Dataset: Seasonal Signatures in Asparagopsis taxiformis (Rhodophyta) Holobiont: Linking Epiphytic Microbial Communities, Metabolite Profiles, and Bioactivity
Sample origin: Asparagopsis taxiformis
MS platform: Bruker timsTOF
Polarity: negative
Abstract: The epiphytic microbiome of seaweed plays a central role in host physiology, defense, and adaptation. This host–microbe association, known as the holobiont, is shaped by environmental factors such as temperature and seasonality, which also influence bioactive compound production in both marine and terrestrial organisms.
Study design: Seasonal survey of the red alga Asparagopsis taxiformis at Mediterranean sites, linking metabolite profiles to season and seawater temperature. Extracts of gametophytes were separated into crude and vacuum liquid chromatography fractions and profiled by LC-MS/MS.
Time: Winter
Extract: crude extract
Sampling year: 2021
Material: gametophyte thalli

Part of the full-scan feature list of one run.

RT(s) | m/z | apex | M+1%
466 | 806.8458 | 4.6e3 | -
466 | 534.7868 | 3.2e3 | -
466 | 532.7891 | 2.5e3 | -
466 | 581.3661 | 1.5e3 | -
466 | 764.2197 | 1.4e3 | -
467 | 402.3016 | 5.9e3 | -
467 | 513.3103 | 3.5e3 | -
467 | 471.7564 | 3.0e3 | -
467 | 679.3015 | 2.1e3 | -
468 | 690.9369 | 2.8e3 | -
468 | 688.9395 | 2.0e3 | -
468 | 630.9965 | 1.9e3 | -
468 | 481.3072 | 1.5e3 | -
470 | 736.9258 | 4.8e3 | -
470 | 263.1659 | 2.9e3 | -
470 | 435.2059 | 2.8e3 | -
470 | 646.9871 | 2.1e3 | -
470 | 708.9396 | 1.6e3 | -
470 | 447.1375 | 1.6e3 | -
471 | 354.3016 | 2.9e3 | -
472 | 580.3622 | 4.4e3 | -
472 | 333.2437 | 2.1e3 | -
472 | 184.8637 | 1.5e3 | -
473 | 309.2439 | 5.0e3 | -
476 | 887.4824 | 5.1e3 | 49
476 | 327.2906 | 4.8e3 | -
476 | 540.3672 | 3.3e3 | -
476 | 813.4546 | 2.0e3 | -
478 | 903.4767 | 1.6e3 | -
479 | 409.2963 | 4.2e3 | -
481 | 513.3044 | 5.8e3 | -
481 | 351.7801 | 5.0e3 | -
481 | 353.7785 | 5.0e3 | -
481 | 527.2996 | 3.9e3 | -
481 | 492.8242 | 3.8e3 | -
481 | 459.3150 | 2.0e3 | -
481 | 367.1632 | 1.5e3 | -
482 | 490.8270 | 5.8e3 | -
482 | 295.1894 | 5.1e3 | -
482 | 309.2051 | 3.5e3 | -
482 | 423.0583 | 3.2e3 | -
482 | 488.8291 | 3.0e3 | -
482 | 534.4081 | 2.6e3 | -
482 | 557.8297 | 2.2e3 | -
482 | 383.1747 | 2.2e3 | -
482 | 236.1053 | 1.4e3 | -
484 | 787.2892 | 3.3e3 | -
485 | 623.3200 | 4.9e3 | -
485 | 425.1070 | 4.2e3 | -
485 | 485.7721 | 3.1e3 | -
485 | 395.2803 | 1.9e3 | -
488 | 250.1452 | 4.7e3 | -
489 | 637.3365 | 4.6e3 | -
489 | 403.2886 | 4.4e3 | -
489 | 797.4600 | 3.1e3 | -
490 | 461.3310 | 3.8e3 | -
490 | 443.1417 | 2.1e3 | -
490 | 863.4642 | 1.6e3 | -
490 | 265.2172 | 1.6e3 | -
491 | 877.4802 | 2.4e3 | -
491 | 577.3599 | 2.4e3 | -
491 | 903.5133 | 2.2e3 | -
492 | 433.2990 | 3.5e3 | -
492 | 817.4559 | 1.5e3 | -
492 | 524.7886 | 1.4e3 | -
494 | 770.8838 | 3.9e3 | -
494 | 772.8838 | 2.0e3 | -
494 | 335.2597 | 1.9e3 | -
497 | 559.4220 | 2.9e3 | -
497 | 732.8943 | 2.2e3 | -
497 | 321.2048 | 1.7e3 | -
498 | 641.0061 | 5.7e3 | -
498 | 643.0022 | 5.3e3 | -
498 | 639.0095 | 3.6e3 | -
498 | 903.4326 | 3.3e3 | -
498 | 905.5119 | 2.6e3 | -
498 | 616.7242 | 2.3e3 | -
499 | 359.0629 | 3.6e3 | -
499 | 873.5023 | 1.6e3 | -
500 | 463.0912 | 2.4e3 | -
500 | 571.8451 | 2.4e3 | -
500 | 345.2827 | 1.2e3 | -
502 | 456.2304 | 3.8e3 | -
503 | 433.3329 | 2.6e3 | -
505 | 440.8166 | 5.9e3 | -
505 | 396.3491 | 4.1e3 | -
505 | 499.7881 | 3.3e3 | -
505 | 485.0731 | 2.8e3 | -
505 | 276.9464 | 1.9e3 | -
508 | 433.6868 | 4.6e3 | -
508 | 429.6909 | 4.4e3 | -
508 | 236.1053 | 1.2e3 | -
509 | 872.4909 | 2.5e3 | -
509 | 797.4609 | 1.6e3 | -
510 | 571.5123 | 4.6e3 | -
510 | 532.3411 | 3.9e3 | -
510 | 547.4215 | 2.0e3 | -
512 | 437.0729 | 2.4e3 | -
512 | 501.0649 | 1.5e3 | -
513 | 660.9413 | 5.9e3 | -
513 | 752.8766 | 5.4e3 | -
513 | 662.9382 | 5.2e3 | 27
513 | 706.8879 | 3.2e3 | -
513 | 687.9602 | 2.4e3 | -
513 | 704.8909 | 2.4e3 | -
513 | 718.9322 | 1.9e3 | -
513 | 846.8453 | 1.8e3 | -
513 | 708.8857 | 1.7e3 | -
513 | 689.9570 | 1.5e3 | -
514 | 660.9881 | 4.9e3 | -
514 | 662.9843 | 4.2e3 | -
514 | 589.3587 | 2.4e3 | -
514 | 658.9921 | 2.4e3 | -
514 | 499.0688 | 2.3e3 | -
514 | 813.5728 | 2.0e3 | -
514 | 724.8894 | 1.8e3 | -
514 | 343.2675 | 1.8e3 | -
514 | 726.8878 | 1.3e3 | -
516 | 754.8737 | 3.3e3 | -
516 | 677.3667 | 3.0e3 | -
516 | 609.5284 | 2.6e3 | -
516 | 144.9649 | 1.6e3 | -
516 | 951.4053 | 1.5e3 | -
516 | 885.5033 | 1.4e3 | -
517 | 433.3323 | 3.9e3 | -
517 | 686.4306 | 3.4e3 | 40
518 | 585.8615 | 2.9e3 | -
518 | 361.2748 | 2.2e3 | -
519 | 475.2064 | 2.6e3 | -
519 | 477.2048 | 2.1e3 | -
520 | 914.7488 | 2.5e3 | -
521 | 764.9213 | 4.5e3 | -
521 | 892.8322 | 2.9e3 | -
521 | 916.7469 | 2.0e3 | -
521 | 800.8971 | 2.0e3 | -
521 | 700.4474 | 1.9e3 | -
521 | 766.9197 | 1.7e3 | -
521 | 802.8952 | 1.5e3 | -
521 | 226.8317 | 1.4e3 | -
523 | 337.2754 | 4.1e3 | -
523 | 513.8035 | 3.0e3 | -
523 | 873.4977 | 1.4e3 | -
523 | 642.5760 | 1.2e3 | -
524 | 365.2190 | 1.4e3 | -
526 | 351.2034 | 4.0e3 | -
527 | 398.3280 | 4.1e3 | -
527 | 465.1065 | 2.6e3 | -
529 | 467.3189 | 3.5e3 | -
530 | 341.2705 | 3.4e3 | -
530 | 662.9500 | 1.7e3 | -
530 | 403.2885 | 1.6e3 | -
530 | 664.9533 | 1.5e3 | -
531 | 403.3581 | 5.2e3 | -
531 | 457.3326 | 4.8e3 | -
531 | 271.2283 | 4.4e3 | -
531 | 317.2486 | 3.7e3 | -
531 | 857.4999 | 3.5e3 | 38
531 | 428.3386 | 3.2e3 | -
531 | 467.2324 | 2.8e3 | 50
531 | 350.3066 | 2.3e3 | -
531 | 891.4698 | 2.2e3 | -
531 | 889.4374 | 1.4e3 | -
531 | 893.4685 | 1.4e3 | -
531 | 489.1894 | 1.3e3 | -
533 | 887.4384 | 2.8e3 | -
533 | 551.3625 | 1.7e3 | -
533 | 297.2442 | 1.3e3 | -
536 | 935.4182 | 5.8e3 | 50
536 | 599.8763 | 3.0e3 | -
536 | 628.9779 | 1.4e3 | -
537 | 637.3369 | 2.5e3 | -
537 | 626.9789 | 2.1e3 | -
539 | 337.2363 | 5.8e3 | -
539 | 621.4044 | 4.1e3 | -
539 | 863.3938 | 3.2e3 | 41
539 | 861.3914 | 2.6e3 | -
539 | 495.3199 | 2.3e3 | -
539 | 236.1055 | 1.3e3 | -
539 | 487.1915 | 1.3e3 | -
541 | 527.8193 | 3.7e3 | -
541 | 655.4056 | 2.3e3 | -
543 | 672.2930 | 3.3e3 | 39
543 | 899.5189 | 2.1e3 | -
543 | 423.0277 | 1.8e3 | -
543 | 425.1857 | 1.3e3 | -
545 | 602.4457 | 5.7e3 | -
545 | 561.3832 | 4.9e3 | -
545 | 411.1697 | 2.3e3 | -
545 | 947.3260 | 2.3e3 | 59
545 | 285.2632 | 1.7e3 | -
545 | 367.1628 | 1.4e3 | -
547 | 301.2173 | 4.7e3 | -
547 | 865.4055 | 1.6e3 | -
549 | 837.4835 | 4.7e3 | -
550 | 656.9905 | 5.9e3 | -
550 | 748.9265 | 4.6e3 | -
550 | 658.9878 | 4.4e3 | -
550 | 922.5589 | 4.3e3 | -
550 | 689.5222 | 4.1e3 | -
550 | 689.3683 | 4.1e3 | -
